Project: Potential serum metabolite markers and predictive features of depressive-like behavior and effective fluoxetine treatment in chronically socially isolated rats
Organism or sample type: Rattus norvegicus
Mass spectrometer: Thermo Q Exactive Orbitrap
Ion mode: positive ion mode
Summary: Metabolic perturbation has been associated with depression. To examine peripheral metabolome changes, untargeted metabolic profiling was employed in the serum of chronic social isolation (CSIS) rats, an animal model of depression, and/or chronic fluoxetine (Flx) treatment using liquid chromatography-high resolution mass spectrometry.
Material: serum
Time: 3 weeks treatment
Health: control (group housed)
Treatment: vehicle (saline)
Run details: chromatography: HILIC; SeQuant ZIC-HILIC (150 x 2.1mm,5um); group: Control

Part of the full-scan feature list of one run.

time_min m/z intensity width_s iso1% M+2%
4.78 131.0451 4.9e4 13 - -
4.78 378.0777 4.9e4 26 - -
4.78 100.0392 4.8e4 113 - -
4.78 713.0959 3.8e4 23 - -
4.78 93.0446 3.6e4 30 - -
4.78 147.9835 3.4e4 76 - -
4.84 121.0395 6.8e5 17 - -
4.84 306.2632 3.8e5 20 18 -
4.84 137.0456 2.9e5 13 - -
4.84 184.0966 2.5e5 20 - -
4.84 245.0914 1.2e5 33 - -
4.84 140.0473 9.0e4 13 - -
4.84 267.1709 5.2e4 50 - -
4.84 156.0415 4.5e4 36 - -
4.84 209.0724 3.8e4 17 - -
4.84 151.0962 3.7e4 113 - -
4.84 253.0245 3.4e4 33 - -
4.84 159.1239 3.3e4 47 - -
4.84 190.1336 2.9e4 33 - -
4.89 102.0661 1.2e6 23 - -
4.89 240.1143 5.2e5 17 21 32
4.89 130.0861 4.4e5 150 8 -
4.89 83.0578 4.2e5 50 - -
4.89 195.1225 1.6e5 160 - -
4.89 308.1168 1.5e5 17 - -
4.89 191.0812 1.4e5 17 - -
4.89 125.1072 1.0e5 23 - -
4.89 216.2318 5.5e4 17 - -
4.89 214.0164 5.5e4 30 - -
4.89 199.1439 5.2e4 17 - -
4.89 176.1643 4.8e4 13 - -
4.89 338.3410 4.2e4 90 - -
4.89 324.2164 4.0e4 23 - -
4.89 227.1385 3.8e4 36 - -
4.89 383.0339 3.3e4 13 - -
4.89 377.2074 2.6e4 17 - -
4.89 279.0970 2.6e4 17 - -
4.89 189.0797 2.5e4 60 - -
4.89 97.0759 2.0e4 74 - -
4.95 104.1069 1.2e6 43 - -
4.95 88.0392 7.5e5 80 - -
4.95 116.0705 6.5e5 96 5 -
4.95 225.1230 3.9e5 17 13 -
4.95 423.2742 2.2e5 23 29 -
4.95 280.1539 1.9e5 13 - -
4.95 370.3671 1.6e5 40 29 -
4.95 366.3358 1.6e5 20 26 -
4.95 243.1335 1.6e5 17 - -
4.95 585.2701 1.5e5 17 29 -
4.95 200.2006 1.1e5 20 - -
4.95 118.1225 1.0e5 20 - -
4.95 228.1955 9.5e4 93 - -
4.95 368.3515 8.2e4 20 - -
4.95 334.2944 6.8e4 17 - -
4.95 521.0843 6.6e4 13 - -
4.95 390.3357 6.5e4 40 - -
4.95 301.1387 5.9e4 17 - -
4.95 137.0588 5.9e4 13 - -
4.95 384.3464 5.5e4 67 - -
4.95 79.9898 4.1e4 13 - -
4.95 209.1380 3.4e4 53 - -
4.95 252.1953 3.3e4 20 - -
4.95 275.1416 2.5e4 20 - -
4.95 420.3309 2.5e4 20 - -
4.95 230.2113 2.5e4 50 - -
4.95 175.1310 2.5e4 53 - -
4.95 147.0915 2.4e4 33 - -
4.95 172.1330 2.4e4 43 - -
4.95 86.0234 2.4e4 120 - -
4.95 201.9907 2.3e4 40 - -
4.95 234.0791 2.2e4 37 - -
4.95 304.2988 2.0e4 43 - -
4.95 183.1126 1.9e4 23 - -
5.00 177.0392 7.9e5 20 7 -
5.00 194.0658 7.4e5 20 7 -
5.00 219.1740 7.3e5 17 13 -
5.00 291.0487 2.1e5 23 - -
5.00 129.0181 1.6e5 20 - -
5.00 199.0211 1.2e5 20 - -
5.00 162.0548 1.0e5 20 - -
5.00 149.1072 9.6e4 17 - -
5.00 340.2509 9.3e4 17 - -
5.00 141.0181 7.3e4 20 - -
5.00 235.0896 6.0e4 27 - -
5.00 113.0233 5.3e4 20 - -
5.00 83.0398 4.6e4 63 - -
5.00 288.2528 4.6e4 37 - -
5.00 421.0573 4.3e4 20 - -
5.00 111.0075 4.3e4 17 - -
5.00 274.0222 4.3e4 23 - -
5.00 296.0041 4.1e4 20 - -
5.00 136.1120 3.7e4 20 - -
5.00 260.2217 3.7e4 17 - -
5.00 94.0651 2.7e4 56 - -
5.00 426.0125 2.6e4 17 - -
5.00 122.0843 2.5e4 56 - -
5.00 258.2424 2.4e4 40 - -
5.00 166.0496 2.1e4 30 - -
5.00 356.3516 2.0e4 26 - -
5.06 204.1381 4.6e5 13 15 -
5.06 325.0848 1.4e5 20 - -
5.06 330.2996 1.3e5 20 - -
5.06 564.0639 1.2e5 17 - -
5.06 173.0960 9.5e4 13 - -
5.06 156.1382 9.2e4 23 - -
5.06 95.0127 7.2e4 20 - -
5.06 283.1106 6.6e4 17 - -
5.06 572.3420 4.4e4 30 - -
5.06 239.1750 4.1e4 13 - -
5.06 265.1106 2.9e4 23 - -
5.06 278.2110 2.9e4 17 - -
5.06 308.1699 2.4e4 17 - -
5.12 239.1385 2.3e4 23 - -
5.17 174.1852 1.5e6 13 10 -
5.17 247.0921 2.0e5 17 - -
5.17 214.1799 1.8e5 17 - -
5.17 345.2532 1.2e5 13 - -
5.17 537.1338 9.5e4 17 - -
5.17 231.0973 9.3e4 17 - -
5.17 202.1435 8.0e4 27 - -
5.17 216.1956 7.2e4 17 - -
5.17 252.1720 4.4e4 13 - -
5.17 324.0741 3.9e4 30 - -
5.17 229.0818 3.0e4 13 - -
5.17 614.4251 2.5e4 17 - -
5.17 192.1380 2.1e4 33 - -
5.17 402.3570 1.9e4 40 - -
5.23 144.9821 1.3e6 13 - -
5.23 211.0687 1.0e6 20 9 -
5.23 229.1181 8.1e5 20 12 -
5.23 247.1285 4.7e5 23 13 -
5.23 129.0658 3.3e5 20 - -
5.23 171.0763 3.0e5 20 9 -
5.23 172.0603 2.9e5 20 8 -
5.23 84.0443 2.4e5 63 6 -
5.23 137.1072 2.2e5 13 11 -
5.23 267.0971 1.6e5 17 - -
5.23 120.0444 1.1e5 17 - -
5.23 187.1076 8.8e4 20 - -
5.23 148.1119 7.8e4 17 - -
5.23 294.1695 7.3e4 20 - -
5.23 220.1001 6.7e4 20 - -
5.23 115.0501 6.4e4 17 - -
5.23 269.0740 6.2e4 17 - -
5.23 147.0763 5.7e4 17 - -
5.23 227.0426 4.3e4 20 - -
5.23 186.1488 4.3e4 23 - -
5.23 190.1072 4.2e4 17 - -
5.23 314.2682 3.2e4 40 - -
5.23 170.0811 3.1e4 27 - -
5.23 238.1115 2.9e4 27 - -
5.23 143.0814 2.8e4 23 - -
5.23 234.1444 2.8e4 17 - -
5.23 123.0805 2.5e4 90 - -
5.23 397.2691 2.5e4 40 - -
5.23 169.0969 2.4e4 30 - -
5.23 190.0840 2.1e4 23 - -
5.28 124.1120 3.9e5 17 11 -
5.28 206.0844 2.9e5 37 8 -
5.28 253.1178 2.3e5 23 11 -
5.28 188.1280 1.8e5 20 - -
5.28 269.1105 1.7e5 20 13 -
5.28 138.0912 1.3e5 44 - -
5.28 271.1285 1.0e5 23 - -
5.28 560.4302 8.6e4 20 37 -
5.28 210.0914 6.6e4 37 - -
5.28 156.0653 5.0e4 17 - -
5.28 130.0610 4.7e4 67 - -
5.28 225.1596 3.9e4 13 - -
5.28 132.0113 3.2e4 37 - -
5.28 85.0106 2.9e4 97 - -
5.28 100.0215 2.8e4 87 - -
5.28 246.2060 2.8e4 17 - -
5.28 222.1488 2.7e4 67 - -
5.28 89.0709 2.3e4 74 - -
5.34 377.1449 8.7e5 17 17 3
5.34 302.2684 3.8e5 17 22 -
5.34 395.1443 1.5e5 27 22 -
5.34 399.1267 7.2e4 20 - -
5.34 318.2271 3.4e4 17 - -
5.34 230.0455 2.8e4 23 - -
5.34 124.0968 2.6e4 13 - -
5.39 183.0684 4.9e5 17 8 -
5.39 512.4669 3.4e5 17 29 -
5.39 158.1174 1.1e5 17 - -
5.39 538.4823 9.2e4 13 - -
5.39 582.2901 6.9e4 20 38 -
5.39 223.1438 6.1e4 27 - -
5.39 526.4824 4.6e4 13 - -
5.39 341.2792 3.9e4 23 - -
5.39 165.0578 3.8e4 17 - -
5.39 230.0115 3.7e4 13 - -
5.39 258.2061 3.3e4 27 - -
5.39 296.0430 2.8e4 17 - -
5.39 558.3268 2.5e4 13 - -
5.39 236.1642 2.3e4 40 - -
5.45 234.2060 1.9e5 20 11 -
5.45 196.1694 6.7e4 23 - -
5.45 317.9707 2.9e4 17 - -
5.45 160.1331 2.7e4 13 - -
